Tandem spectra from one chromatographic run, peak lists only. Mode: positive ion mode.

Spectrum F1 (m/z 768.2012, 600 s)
peakList = {764.8519: 100, 765.1892: 77, 764.5136: 59, 764.1743: 57, 765.5175: 45, 244.1631: 35, 766.1865: 32, 768.2115: 26, 766.5078: 24, 235.1609: 23, 117.0883: 22, 533.3644: 21, 745.1728: 21, 101.0977: 19, 605.3779: 19, 554.3711: 18, 619.4083: 18, 706.1675: 18, 505.3484: 18, 554.8724: 18, 740.8348: 18, 678.9444: 17}

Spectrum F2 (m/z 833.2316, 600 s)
peakList = {833.2302: 100, 720.8144: 14, 831.5588: 12, 829.5731: 10, 721.1584: 10, 206.1390: 9, 829.2279: 8, 769.8542: 8, 721.5114: 6, 784.5427: 6, 784.2313: 5, 779.1855: 5, 117.0882: 5, 233.1737: 5, 828.8875: 5, 798.8792: 5, 497.3237: 4, 831.0884: 4, 793.6475: 4, 824.2555: 4, 829.8363: 4, 687.4560: 4}

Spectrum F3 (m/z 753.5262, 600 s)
peakList = {750.5081: 100, 750.8463: 76, 750.1766: 66, 706.4845: 29, 749.8339: 26, 751.5018: 25, 735.4930: 25, 496.3344: 22, 751.6328: 21, 753.5306: 17, 467.8021: 16, 161.1222: 16, 711.2091: 16, 137.1083: 15, 706.1496: 15, 117.0906: 15, 707.1495: 14, 749.5021: 14, 611.3965: 14, 419.2717: 13, 705.8180: 13, 561.3536: 13}

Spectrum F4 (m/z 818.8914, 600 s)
peakList = {818.8901: 100, 814.8975: 18, 816.5662: 14, 764.1777: 14, 816.8842: 11, 706.8134: 9, 759.4976: 9, 707.1646: 8, 799.5477: 8, 232.1185: 7, 278.9389: 7, 769.4932: 7, 720.8211: 7, 721.1512: 7, 409.2957: 7, 264.1723: 6, 816.2154: 6, 467.7909: 6, 561.3752: 6, 798.8757: 6, 755.1932: 6, 784.5242: 6}

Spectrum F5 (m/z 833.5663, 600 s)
peakList = {833.5591: 100, 173.0759: 53, 831.5480: 17, 831.9174: 15, 831.2328: 15, 123.0378: 13, 829.5561: 12, 324.2206: 11, 818.8907: 11, 829.5254: 10, 818.9534: 9, 774.5214: 9, 784.1905: 9, 795.5592: 9, 215.1337: 8, 408.1653: 8, 729.8012: 8, 748.5333: 8, 755.2038: 8, 770.1957: 8, 830.6003: 8, 214.1387: 8}

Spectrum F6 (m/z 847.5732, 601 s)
peakList = {847.5671: 100, 844.5880: 22, 843.5743: 21, 844.5178: 15, 843.9074: 15, 845.9338: 15, 755.1722: 14, 844.3322: 14, 789.3848: 13, 823.0127: 13, 505.3367: 13, 739.5073: 12, 706.1456: 12, 755.5548: 11, 721.8615: 11, 730.8250: 11, 371.2401: 10, 789.5212: 10, 844.0923: 10, 388.2556: 10, 403.2933: 10, 216.0656: 10}

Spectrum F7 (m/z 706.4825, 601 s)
peakList = {706.4852: 100, 704.8301: 3, 704.5043: 3, 438.2876: 2, 389.2533: 1, 247.8292: 1, 344.9015: 1, 447.2937: 1, 117.0918: 1, 175.1308: 1, 267.1744: 1, 505.3326: 1, 186.1233: 1, 679.4625: 1, 380.2453: 1, 325.2174: 1, 525.3502: 1, 305.8698: 1, 621.4188: 1, 101.0960: 1, 467.3041: 1, 383.2609: 1}

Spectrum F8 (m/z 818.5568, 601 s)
peakList = {818.5533: 100, 816.5706: 10, 814.5396: 9, 814.2092: 9, 685.4378: 9, 769.5123: 8, 816.5231: 7, 99.0795: 6, 554.3605: 6, 330.1991: 6, 407.2871: 6, 815.8997: 5, 816.9108: 5, 764.5133: 5, 706.4694: 5, 764.1722: 5, 770.1187: 4, 175.1263: 4, 365.9930: 4, 653.9800: 4, 815.5466: 4, 816.0859: 4}

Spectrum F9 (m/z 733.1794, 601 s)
peakList = {730.8235: 100, 730.1552: 79, 117.0900: 60, 731.4988: 52, 730.4917: 50, 706.7859: 41, 706.8226: 41, 688.9622: 34, 707.1577: 34, 547.3541: 34, 583.3993: 31, 518.3585: 27, 115.0771: 27, 389.2538: 26, 247.8323: 26, 731.1511: 25, 729.8369: 24, 634.9230: 23, 331.2219: 21, 379.7401: 21, 517.3413: 20, 438.2876: 20}

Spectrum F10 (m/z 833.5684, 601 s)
peakList = {833.5680: 100, 173.0774: 50, 831.5787: 22, 831.9248: 12, 778.8600: 12, 774.1866: 11, 720.8129: 11, 829.5829: 10, 830.2003: 9, 784.5375: 9, 685.4236: 9, 774.8348: 9, 394.4053: 8, 663.4363: 8, 779.1810: 8, 786.1953: 8, 431.2614: 7, 830.5472: 7, 168.1102: 7, 465.3004: 6, 745.1703: 6, 752.0038: 6}

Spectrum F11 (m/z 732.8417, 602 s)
peakList = {730.4922: 100, 730.8221: 76, 730.1524: 58, 731.1554: 52, 706.4941: 45, 706.8163: 39, 175.1325: 37, 99.0804: 34, 706.1494: 25, 707.1502: 22, 273.1863: 22, 351.2222: 20, 496.8354: 19, 282.1919: 18, 663.4410: 18, 438.7897: 17, 117.0921: 16, 692.4662: 16, 313.2052: 16, 351.7263: 15, 489.3083: 15, 286.8541: 15}

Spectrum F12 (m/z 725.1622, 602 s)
peakList = {685.4349: 100, 721.4921: 70, 721.8282: 50, 686.4386: 44, 721.1625: 38, 722.1617: 17, 663.4534: 11, 551.3289: 10, 725.1609: 7, 439.1996: 7, 687.4434: 7, 607.3922: 7, 664.4500: 6, 706.4894: 5, 722.4944: 5, 495.2739: 4, 383.1473: 4, 723.5023: 4, 707.1541: 4, 706.1489: 3}

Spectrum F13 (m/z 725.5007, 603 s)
peakList = {685.4348: 100, 686.4416: 35, 721.8305: 22, 722.1644: 12, 725.4972: 11, 663.4465: 11, 721.4949: 8, 687.4488: 7, 495.2680: 7, 706.8203: 6, 607.3889: 6, 439.1995: 5, 664.4491: 5, 551.3300: 5, 383.1394: 5, 722.4916: 5, 706.1503: 4, 706.4844: 3}

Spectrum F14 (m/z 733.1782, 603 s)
peakList = {730.5012: 100, 730.1538: 89, 730.8208: 82, 117.0900: 77, 706.8175: 68, 438.2946: 49, 731.1481: 47, 389.2462: 41, 496.8361: 36, 706.4940: 35, 286.8587: 33, 175.1348: 33, 267.1765: 33, 467.8083: 33, 287.1931: 28, 380.2584: 27, 707.1555: 27, 496.3206: 27, 563.3769: 26, 305.8710: 25, 662.4356: 25, 325.2191: 24}

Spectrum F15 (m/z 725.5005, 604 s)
peakList = {685.4352: 100, 686.4418: 46, 721.8271: 19, 725.4940: 18, 721.4945: 16, 687.4415: 11, 722.1627: 11, 663.4483: 9, 706.1481: 7, 664.4529: 7, 723.4982: 5, 706.4875: 5, 706.8138: 4, 607.3853: 4, 722.5037: 3, 496.2633: 3, 495.2665: 3, 439.2079: 3}

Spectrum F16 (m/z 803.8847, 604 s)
peakList = {803.8767: 100, 799.5416: 10, 799.8835: 10, 800.2084: 9, 801.8887: 8, 800.8739: 7, 627.4201: 6, 784.1926: 6, 801.5640: 6, 264.1803: 6, 802.2118: 6, 754.8557: 5, 117.0871: 5, 754.4543: 4, 750.1776: 4, 784.5112: 4, 784.8746: 4, 176.1424: 4, 424.2541: 4, 800.0464: 4, 329.7410: 4, 99.0802: 4}

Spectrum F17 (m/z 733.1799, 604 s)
peakList = {706.8153: 100, 730.8214: 73, 730.4901: 58, 730.1548: 57, 99.0798: 39, 175.1344: 38, 729.8173: 35, 460.2947: 34, 325.2173: 31, 731.1552: 31, 409.2692: 31, 729.4894: 29, 731.4959: 28, 707.1630: 27, 518.3395: 26, 467.3199: 25, 634.4349: 25, 723.4845: 25, 438.2837: 24, 447.2826: 24, 706.1642: 24, 505.3405: 23}

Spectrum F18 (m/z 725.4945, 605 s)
peakList = {685.4357: 100, 686.4390: 39, 721.8279: 22, 725.4920: 20, 722.1617: 17, 721.4946: 15, 706.1458: 9, 663.4561: 9, 687.4391: 8, 495.2656: 8, 706.4929: 7, 607.3969: 5, 551.3275: 5, 722.4872: 4, 552.3267: 4, 664.4623: 3, 383.1447: 3, 723.5018: 3}

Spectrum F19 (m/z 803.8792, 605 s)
peakList = {803.8769: 100, 799.8737: 17, 800.2155: 13, 802.2246: 11, 800.5660: 11, 799.5312: 9, 800.8835: 6, 754.8232: 6, 409.8602: 5, 744.8277: 5, 774.7143: 5, 800.0591: 4, 768.5537: 4, 753.1678: 4, 551.2146: 4, 461.3089: 4, 641.4236: 4, 758.8403: 4, 797.2243: 4, 722.4733: 4, 286.8659: 3, 641.6541: 3}

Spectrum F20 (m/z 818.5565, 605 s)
peakList = {818.5573: 100, 816.9099: 7, 814.5682: 7, 816.5803: 7, 740.5110: 5, 446.3006: 4, 685.4452: 4, 584.4259: 4, 175.1331: 4, 273.1965: 4, 665.4448: 4, 101.0962: 4, 784.5301: 4, 87.0472: 3, 815.5441: 3, 764.1741: 3, 815.7402: 3, 780.4979: 3, 99.0802: 3, 662.4525: 3, 798.8813: 3, 461.2758: 3}

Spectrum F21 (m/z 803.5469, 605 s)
peakList = {803.5428: 100, 799.8744: 15, 799.5524: 15, 801.8958: 10, 799.2021: 6, 706.8152: 5, 801.5408: 5, 175.1312: 5, 800.5448: 5, 800.0568: 4, 800.2109: 4, 801.5904: 4, 137.1068: 4, 159.1204: 4, 720.8194: 4, 721.1667: 4, 115.0775: 4, 438.7874: 4, 765.3837: 4, 677.9422: 4, 767.7800: 4, 233.1669: 3}

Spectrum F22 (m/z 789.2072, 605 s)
peakList = {789.2037: 100, 785.2020: 46, 124.0866: 38, 784.8688: 32, 787.5465: 21, 785.5499: 14, 740.5046: 9, 785.8813: 7, 125.0824: 7, 770.8571: 7, 787.0405: 7, 770.2103: 6, 623.4395: 6, 409.2761: 6, 551.3320: 6, 769.8578: 6, 129.0990: 5, 467.3203: 5, 383.2728: 5, 769.5314: 5, 567.8529: 5, 621.4071: 5}

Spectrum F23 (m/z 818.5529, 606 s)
peakList = {818.5577: 100, 816.8938: 14, 816.6003: 7, 814.5372: 5, 816.3571: 5, 759.8494: 4, 758.8491: 4, 117.0890: 4, 815.5822: 4, 816.5548: 4, 685.4302: 4, 447.2935: 4, 739.5165: 4, 81.0329: 4, 749.5074: 4, 467.2833: 3, 490.3154: 3, 632.9282: 3, 769.5222: 3, 756.5870: 3, 816.6923: 3, 292.2207: 3}

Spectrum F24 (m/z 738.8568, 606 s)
peakList = {736.1589: 100, 736.4974: 97, 735.5073: 93, 735.8322: 89, 738.8535: 75, 736.8339: 50, 157.1238: 47, 117.0915: 43, 737.1648: 38, 215.1415: 37, 305.8744: 35, 505.3270: 32, 273.1863: 32, 364.2296: 28, 619.4130: 28, 325.2190: 26, 736.7333: 25, 682.1393: 25, 532.3519: 24, 735.1669: 24, 721.1736: 23, 692.4637: 23}

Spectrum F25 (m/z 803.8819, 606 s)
peakList = {803.8785: 100, 800.2110: 7, 802.2316: 7, 784.2278: 5, 799.8846: 4, 117.0893: 4, 706.1609: 4, 755.1949: 4, 749.8295: 4, 235.1569: 3, 754.8457: 3, 302.2093: 3, 765.3721: 2, 801.8996: 2, 273.1851: 2, 619.4127: 2, 782.8709: 2, 175.1297: 2, 320.8734: 2, 779.8555: 2, 446.2806: 2, 750.5027: 2}

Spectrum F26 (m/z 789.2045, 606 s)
peakList = {789.2058: 100, 785.1974: 26, 124.0882: 23, 663.4400: 15, 785.5381: 13, 784.8790: 12, 125.0826: 12, 740.5083: 10, 787.5410: 10, 769.5179: 8, 787.2067: 8, 740.1652: 8, 786.8495: 6, 201.0215: 6, 706.8326: 6, 706.0896: 5, 785.8561: 5, 123.0924: 5, 175.1334: 5, 740.8408: 5, 741.3197: 5, 735.1189: 5}

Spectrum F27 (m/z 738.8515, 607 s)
peakList = {735.8364: 100, 736.1695: 97, 738.8569: 79, 735.5062: 65, 215.1477: 44, 720.8300: 36, 736.9760: 32, 99.0764: 31, 737.2248: 30, 736.7416: 27, 503.3248: 26, 447.2924: 26, 563.3765: 25, 619.4077: 25, 687.1279: 25, 274.1699: 24, 467.3080: 24, 117.0900: 22, 89.0596: 22, 321.2126: 22, 734.5649: 21, 679.4541: 20}

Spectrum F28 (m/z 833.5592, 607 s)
peakList = {833.5659: 100, 173.0789: 55, 831.9144: 15, 831.5769: 9, 754.8456: 9, 496.3378: 6, 469.8118: 6, 830.0480: 6, 740.5258: 6, 829.1078: 6, 87.0442: 5, 774.5324: 5, 583.3770: 5, 672.4763: 5, 174.0789: 5, 755.1717: 5, 569.3724: 4, 830.1704: 4, 377.2464: 4, 559.5228: 4, 685.4445: 4, 532.0193: 4}

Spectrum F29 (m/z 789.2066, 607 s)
peakList = {789.2040: 100, 785.5370: 9, 785.2028: 9, 787.5414: 9, 124.0867: 9, 784.8672: 8, 787.2178: 7, 125.0787: 6, 769.8557: 6, 740.1701: 5, 786.5317: 3, 266.1674: 3, 115.0728: 3, 748.2425: 3, 743.5072: 3, 754.8522: 3, 619.4936: 3, 563.3818: 3, 117.0854: 2, 127.0903: 2, 740.8381: 2, 101.1011: 2}

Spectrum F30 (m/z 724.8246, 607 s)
peakList = {685.4364: 100, 721.1577: 68, 721.4907: 60, 724.8236: 46, 686.4429: 33, 721.8261: 21, 720.8205: 16, 722.2198: 11, 175.1355: 9, 706.1517: 9, 664.4603: 7, 722.4877: 7, 663.4644: 5, 723.1757: 5, 722.1652: 5, 551.3224: 5, 687.4525: 4, 552.3390: 4, 706.8153: 4, 721.9637: 3, 619.4168: 3, 664.5323: 3}

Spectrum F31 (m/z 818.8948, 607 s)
peakList = {818.8908: 100, 816.8820: 8, 817.2313: 8, 759.8546: 7, 816.5851: 5, 706.4703: 5, 816.0592: 5, 740.4932: 4, 99.0781: 4, 691.9716: 4, 816.4067: 4, 291.2166: 4, 769.5240: 4, 741.1799: 3, 812.4539: 3, 769.7548: 3, 331.2492: 3, 259.1877: 3, 391.2220: 3, 816.7056: 3, 795.5505: 3, 685.4378: 3}

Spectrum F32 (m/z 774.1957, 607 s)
peakList = {770.1901: 100, 770.5307: 71, 769.8580: 27, 774.1901: 25, 770.8555: 21, 755.8427: 6, 771.5161: 6, 380.2457: 6, 770.6160: 6, 771.1844: 5, 771.8691: 5, 273.1765: 5, 772.0245: 5, 725.4925: 4, 726.4938: 4, 720.8140: 4, 772.2004: 4, 771.2711: 4, 313.1748: 4, 109.0731: 4, 117.0875: 4, 233.8224: 4}

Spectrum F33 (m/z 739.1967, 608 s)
peakList = {735.8306: 100, 736.5167: 55, 735.4922: 47, 460.3020: 35, 679.4594: 33, 267.1696: 31, 233.1735: 30, 549.3518: 29, 723.4957: 24, 737.5007: 23, 81.0302: 22, 108.0848: 22, 525.3519: 21, 546.3614: 20, 736.1634: 20, 375.2367: 20, 733.1741: 19, 714.9870: 18, 371.2401: 18}

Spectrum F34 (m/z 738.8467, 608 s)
peakList = {735.8358: 100, 738.8574: 82, 736.4875: 79, 117.0916: 57, 735.5032: 56, 736.1612: 53, 736.7329: 53, 737.2443: 39, 215.1481: 36, 447.2920: 33, 305.8746: 32, 389.2645: 31, 679.4600: 31, 99.0799: 29, 737.1875: 28, 101.0938: 27, 735.1669: 27, 175.1348: 26, 735.5659: 25, 554.3754: 24, 506.3332: 24, 576.8950: 24}

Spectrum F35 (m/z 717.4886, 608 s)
peakList = {715.8118: 100, 715.4855: 61, 380.7463: 34, 467.3105: 31, 247.1499: 28, 553.8719: 25, 247.8279: 24, 305.8667: 23, 267.1738: 21, 496.8341: 21, 117.0907: 21, 233.1732: 21, 713.8104: 21, 437.7856: 20, 438.2908: 20, 495.3222: 18, 677.9435: 18, 438.7879: 18, 380.2462: 17, 197.1117: 16, 389.2544: 16, 524.3429: 16}

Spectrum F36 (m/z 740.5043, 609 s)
peakList = {740.5059: 100, 738.5139: 3, 737.4949: 3, 738.8458: 3, 325.2187: 1, 380.2460: 1, 460.2973: 1, 607.4064: 1, 340.2270: 1, 175.1317: 1, 447.2934: 1, 461.2959: 1, 117.0905: 1, 739.0023: 1, 364.2546: 1, 549.3644: 1, 737.8350: 1, 735.3008: 1, 720.8342: 1, 247.8252: 1, 267.1774: 1, 157.1233: 1}

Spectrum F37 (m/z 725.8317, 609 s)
peakList = {725.8303: 100, 685.4387: 19, 706.1512: 9, 686.4427: 7, 722.4953: 4, 621.4200: 4, 99.0819: 4, 723.5229: 4, 722.9628: 3, 724.1865: 3, 87.0452: 3, 389.2526: 3, 721.8168: 3, 619.4023: 2, 447.2877: 2, 215.1446: 2, 175.1284: 2, 305.8696: 2, 496.8300: 2, 295.1956: 2, 616.9218: 2, 687.4365: 2}

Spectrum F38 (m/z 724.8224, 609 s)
peakList = {724.8252: 100, 721.4954: 51, 721.1562: 46, 685.4385: 41, 686.4437: 22, 721.8239: 19, 706.4852: 18, 720.8241: 16, 273.1887: 14, 722.4871: 10, 99.0784: 10, 389.2542: 9, 447.2933: 9, 505.3350: 9, 117.0925: 8, 722.2360: 7, 175.1289: 6, 267.1817: 6, 233.1731: 6, 621.4167: 6, 723.1722: 6, 157.1227: 6}

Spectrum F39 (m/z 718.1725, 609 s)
peakList = {715.8215: 100, 715.4757: 75, 716.1486: 58, 716.4863: 33, 115.0742: 27, 389.2459: 27, 408.2641: 25, 467.3161: 23, 387.2364: 20, 429.2787: 20, 714.7191: 20, 247.8292: 19, 286.8612: 19, 186.1248: 19, 371.2379: 19, 437.7877: 19, 438.7986: 19, 525.3345: 18, 670.9552: 18, 679.4608: 18, 379.2350: 17, 554.8665: 17}

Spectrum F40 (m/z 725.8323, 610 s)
peakList = {725.8296: 100, 685.4304: 8, 706.1432: 5, 723.8536: 3, 686.4412: 3, 723.5084: 3, 117.0908: 3, 706.8186: 3, 563.3808: 2, 722.4812: 2, 99.0782: 2, 721.8161: 2, 115.0746: 2, 166.1290: 2, 157.1185: 2, 87.0424: 2, 175.1327: 2, 108.0943: 2, 723.1640: 2, 215.1459: 1, 447.3000: 1, 244.1663: 1}

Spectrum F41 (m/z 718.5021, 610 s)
peakList = {715.8171: 100, 715.4782: 100, 716.1508: 98, 716.4939: 87, 438.2855: 62, 267.1744: 58, 325.2158: 54, 716.8213: 40, 101.0935: 33, 621.4174: 28, 380.2497: 28, 496.8426: 28, 525.8588: 28, 247.1570: 27, 409.2593: 27, 495.3146: 26, 505.3380: 26, 228.8161: 25, 285.8471: 23, 437.2730: 23, 700.4841: 23, 495.8255: 23}

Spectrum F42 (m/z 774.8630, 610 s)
peakList = {774.8625: 100, 770.8609: 28, 770.5222: 18, 725.8298: 15, 755.1699: 15, 724.8206: 12, 771.5115: 12, 87.0455: 11, 755.5211: 11, 771.2034: 11, 771.5774: 11, 609.0023: 9, 332.2144: 9, 772.8818: 9, 244.1676: 8, 409.7708: 8, 166.1304: 8, 754.8397: 7, 772.5388: 7, 767.5106: 7, 175.1326: 7, 754.5035: 7}

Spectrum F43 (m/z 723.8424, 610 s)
peakList = {720.8210: 100, 721.1582: 95, 721.4971: 72, 685.4394: 33, 721.8267: 29, 686.4412: 23, 175.1311: 17, 247.8303: 14, 722.2275: 14, 215.1455: 11, 302.2018: 11, 720.9883: 11, 115.0760: 10, 621.4067: 9, 108.0863: 9, 664.4507: 9, 360.7662: 8, 244.1620: 8, 505.3488: 8, 723.8485: 8, 664.8158: 8, 292.2105: 7}

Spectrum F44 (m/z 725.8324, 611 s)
peakList = {725.8299: 100, 685.4382: 7, 686.4392: 3, 505.3290: 3, 117.0926: 2, 706.1497: 2, 706.4883: 2, 706.8140: 2, 722.4808: 2, 81.0306: 2, 724.1810: 2, 447.2854: 1, 496.3306: 1, 175.1338: 1, 723.5022: 1, 467.3146: 1, 722.1600: 1, 331.2288: 1, 157.1205: 1, 108.0884: 1, 215.1455: 1, 233.1722: 1}

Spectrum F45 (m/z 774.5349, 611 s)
peakList = {774.5293: 100, 770.5262: 20, 754.8469: 13, 771.2082: 12, 772.5327: 11, 770.8626: 11, 771.0576: 8, 755.1753: 7, 740.1746: 6, 467.3062: 6, 159.1381: 5, 725.8279: 5, 770.1714: 5, 772.1796: 5, 139.0570: 4, 755.5127: 4, 261.8376: 4, 770.9133: 4, 771.5580: 4, 772.9011: 4, 721.8447: 4, 286.1871: 4}

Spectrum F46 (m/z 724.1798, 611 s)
peakList = {720.8216: 100, 721.1564: 81, 721.8256: 78, 721.4865: 74, 685.4360: 64, 447.2954: 35, 722.1558: 27, 305.8760: 24, 722.4780: 22, 679.4589: 22, 686.4390: 20, 706.4776: 17, 291.2184: 17, 524.8287: 16, 641.6354: 16, 306.1991: 15, 563.3826: 15, 468.3178: 14, 722.0814: 14, 389.2544: 14, 715.1769: 14}

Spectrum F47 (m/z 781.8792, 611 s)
peakList = {725.8296: 100, 779.5204: 58, 725.4914: 51, 726.4957: 43, 726.1560: 41, 778.8654: 33, 735.4852: 30, 755.5178: 28, 175.1351: 25, 778.0498: 24, 725.1347: 21, 223.1335: 21, 780.0822: 20, 730.1531: 19, 562.8827: 19, 724.8487: 19, 563.3831: 18, 447.2983: 18, 778.5622: 18, 81.0693: 18, 725.1794: 18, 518.8619: 17}

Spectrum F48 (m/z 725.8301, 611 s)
peakList = {725.8298: 100, 685.4330: 5, 724.1763: 4, 686.4491: 4, 723.8448: 3, 117.0894: 3, 175.1318: 3, 722.4805: 2, 679.4605: 2, 723.5007: 2, 438.2904: 2, 247.8318: 2, 721.8202: 2, 525.3585: 2, 286.8554: 2, 233.1715: 2, 389.2494: 2, 707.1535: 1, 331.2238: 1, 215.1517: 1, 661.4524: 1, 706.1537: 1}

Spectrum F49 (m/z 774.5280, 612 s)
peakList = {774.5282: 100, 770.5105: 10, 770.8575: 9, 755.1936: 8, 772.5185: 8, 772.5597: 8, 726.1727: 6, 771.5202: 5, 99.0798: 4, 700.0324: 4, 754.8509: 4, 212.2427: 4, 721.4905: 4, 771.8911: 4, 772.0460: 4, 308.1948: 4, 351.2252: 4, 735.4811: 4, 331.2095: 3, 771.1946: 3, 365.7354: 3, 766.6121: 3}

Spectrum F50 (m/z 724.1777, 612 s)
peakList = {721.1583: 100, 721.4940: 56, 685.4402: 34, 720.8228: 29, 686.4373: 25, 721.8242: 25, 175.1336: 21, 706.1475: 21, 554.3719: 19, 215.1425: 17, 447.2858: 17, 722.1536: 15, 409.2634: 15, 157.1049: 13, 247.8247: 12, 267.1767: 12, 621.4218: 12, 719.9977: 11, 352.7241: 11, 678.3677: 11, 206.1368: 10, 389.2526: 10}

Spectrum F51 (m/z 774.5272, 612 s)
peakList = {774.5295: 100, 770.5273: 10, 772.5374: 6, 772.8806: 4, 770.8663: 4, 755.1870: 4, 772.0405: 4, 754.8452: 3, 770.1882: 3, 771.5474: 3, 772.1696: 3, 530.6843: 3, 759.5084: 3, 101.0934: 3, 771.0381: 2, 771.4409: 2, 175.1357: 2, 725.8227: 2, 685.4615: 2, 720.8133: 2, 750.2181: 2, 771.8671: 2}

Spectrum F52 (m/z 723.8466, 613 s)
peakList = {721.1541: 100, 720.8240: 92, 685.4371: 73, 721.4949: 65, 686.4446: 57, 117.0896: 51, 722.1617: 49, 721.8160: 37, 720.1639: 36, 215.1428: 32, 233.1751: 30, 563.3710: 30, 195.1499: 27, 438.7954: 27, 554.3794: 26, 157.1172: 25, 363.9158: 24, 99.0782: 22, 101.0943: 22, 723.8424: 22, 208.1350: 22, 680.9709: 22}

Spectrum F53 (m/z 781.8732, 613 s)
peakList = {725.4987: 100, 725.8281: 89, 779.1882: 46, 726.4886: 32, 779.5295: 30, 778.8580: 29, 726.1714: 26, 561.3599: 25, 740.5044: 22, 780.1868: 21, 525.3475: 21, 467.3037: 20, 779.8290: 20, 778.2004: 19, 359.2297: 17, 117.0913: 17, 779.8766: 16, 740.8493: 16, 627.4172: 16, 405.2511: 15, 175.1319: 15, 777.5511: 15}

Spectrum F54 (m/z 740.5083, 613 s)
peakList = {740.5057: 100, 738.8472: 5, 738.5175: 3, 737.4989: 2, 117.0914: 1, 467.3094: 1, 409.2710: 1, 186.1274: 1, 247.8289: 1, 563.3719: 1, 99.0805: 1, 561.3726: 1, 496.8294: 1, 725.4964: 1, 215.1439: 1, 736.7345: 1, 87.0419: 1, 721.2685: 1, 282.1792: 1, 438.2757: 1, 505.3362: 1, 739.0059: 1}

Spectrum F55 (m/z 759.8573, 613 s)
peakList = {759.8539: 100, 755.8508: 50, 740.1725: 44, 706.4805: 35, 740.5084: 32, 756.5413: 31, 756.1851: 28, 741.1854: 24, 740.8302: 17, 755.5318: 17, 756.0309: 16, 757.8663: 15, 707.1476: 12, 532.3651: 11, 576.3753: 11, 325.2208: 11, 366.2385: 10, 741.5137: 10, 467.8024: 10, 758.0563: 10, 117.0873: 9, 157.1246: 9}

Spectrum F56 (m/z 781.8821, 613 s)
peakList = {725.8267: 100, 726.1622: 100, 725.4944: 76, 726.4944: 48, 563.3754: 33, 755.5248: 32, 117.0922: 29, 778.8506: 27, 778.5501: 25, 725.1406: 24, 726.8375: 23, 779.2079: 22, 253.1597: 21, 740.5026: 18, 621.4105: 18, 778.2037: 18, 780.2067: 18, 779.1716: 16, 451.2963: 16, 759.5198: 16, 373.2370: 15, 779.8242: 15}

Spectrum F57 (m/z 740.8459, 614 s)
peakList = {740.8403: 100, 739.1856: 5, 738.5219: 4, 438.2859: 2, 738.8394: 2, 496.8240: 2, 331.2177: 2, 489.3229: 2, 99.0809: 1, 736.9761: 1, 737.5279: 1, 87.0428: 1, 505.3351: 1, 737.4862: 1, 525.3489: 1, 737.2335: 1, 699.9870: 1, 467.3193: 1, 244.1690: 1, 247.8352: 1, 186.1236: 1, 735.7966: 1}

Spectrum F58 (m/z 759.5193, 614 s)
peakList = {759.5168: 100, 755.5148: 68, 755.8487: 63, 756.1827: 47, 740.5086: 21, 756.5345: 15, 740.1672: 14, 741.1808: 12, 740.8414: 12, 108.0863: 10, 756.0539: 10, 757.1702: 9, 706.1503: 8, 755.1756: 8, 516.3297: 7, 738.5010: 7, 725.4922: 6, 757.5421: 6, 757.3822: 6, 757.8425: 6, 266.1831: 6, 720.4826: 6}

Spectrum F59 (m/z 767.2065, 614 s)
peakList = {764.8440: 100, 740.5058: 84, 764.1784: 84, 764.5137: 74, 740.8409: 63, 741.1771: 61, 505.3284: 53, 726.1693: 50, 281.8482: 49, 765.1998: 48, 765.5174: 41, 680.4556: 38, 741.5139: 37, 725.4982: 36, 679.4729: 34, 563.3746: 33, 621.4067: 32, 763.5477: 32, 175.1345: 31, 518.3474: 31, 762.2424: 31, 339.8885: 29}

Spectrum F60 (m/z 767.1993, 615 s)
peakList = {764.1785: 100, 740.8477: 53, 764.8459: 53, 741.1867: 46, 764.5142: 39, 740.5060: 39, 765.1860: 34, 389.2557: 28, 665.4514: 25, 679.4597: 23, 598.8900: 21, 496.3399: 21, 412.9474: 20, 583.3873: 20, 725.5002: 20, 175.1319: 19, 383.2714: 19, 273.1863: 19, 447.2972: 19, 621.4192: 19, 316.2072: 18, 553.8649: 18}

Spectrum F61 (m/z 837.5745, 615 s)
peakList = {837.5740: 100, 833.5600: 64, 833.2289: 55, 833.8999: 39, 835.0964: 35, 173.0788: 28, 725.8317: 25, 834.2319: 24, 789.5303: 20, 726.4923: 16, 788.8662: 16, 115.0735: 14, 174.0803: 14, 361.2143: 14, 733.8134: 14, 835.5655: 14, 561.3658: 13, 834.5586: 13, 553.3719: 12, 797.0399: 12, 818.8920: 12, 215.1068: 12}

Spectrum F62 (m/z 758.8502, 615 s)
peakList = {755.5150: 100, 755.1810: 91, 755.8522: 51, 754.8486: 44, 758.8444: 35, 756.1840: 24, 756.5231: 18, 740.1645: 13, 117.0918: 12, 740.8436: 10, 740.5048: 10, 756.8054: 6, 244.1700: 6, 475.6536: 5, 507.3464: 5, 741.5164: 5, 756.0336: 5, 206.1420: 5, 757.0504: 4, 99.0814: 4, 728.7672: 4, 137.1109: 4}

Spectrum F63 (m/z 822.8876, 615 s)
peakList = {818.8871: 100, 819.2226: 79, 822.8876: 65, 819.5684: 40, 818.5550: 36, 804.2316: 14, 820.0816: 12, 820.8779: 12, 769.5198: 11, 117.0919: 10, 774.1893: 10, 821.2298: 9, 621.4076: 9, 725.8427: 9, 819.0767: 8, 629.4154: 8, 764.8528: 8, 819.6495: 8, 819.8908: 7, 735.9914: 7, 161.1159: 7, 618.4639: 7}
